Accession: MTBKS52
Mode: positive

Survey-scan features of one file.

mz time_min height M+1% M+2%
506.463 16.73 3.0e1 - -
669.604 16.73 2.5e1 - -
530.829 16.73 2.0e1 - -
611.611 16.73 4.4e1 - -
690.669 16.73 4.1e1 - -
680.678 16.73 3.6e1 - -
802.790 16.73 2.4e1 - -
736.635 16.73 1.8e1 - -
650.641 16.74 6.6e1 - -
670.612 16.74 5.0e1 - -
518.453 16.74 2.4e1 - -
443.329 16.74 2.1e1 - -
686.643 16.75 6.2e1 - -
544.474 16.75 3.4e1 - -
480.448 16.75 2.2e1 - -
747.723 16.75 1.8e1 - -
556.466 16.75 1.7e1 - -
609.600 16.76 6.1e1 - -
675.632 16.76 3.7e1 - -
673.621 16.76 3.2e1 - -
105.956 16.76 9.1e0 - -
565.544 16.77 5.7e1 - -
534.499 16.77 5.7e1 - -
645.588 16.77 5.3e1 - -
551.519 16.77 4.8e1 - -
700.663 16.77 4.6e1 - -
566.885 16.77 4.6e1 - -
871.558 16.77 3.0e1 - -
545.461 16.77 2.5e1 - -
102.090 16.77 1.6e1 - -
406.328 16.78 6.3e1 - -
468.448 16.78 2.5e1 - -
625.529 16.78 2.2e1 - -
605.883 16.78 2.0e1 - -
877.808 16.78 1.4e1 - -
450.387 16.78 1.4e1 - -
635.611 16.79 4.5e1 - -
663.641 16.79 3.9e1 - -
684.631 16.79 3.7e1 - -
469.924 16.79 3.4e1 - -
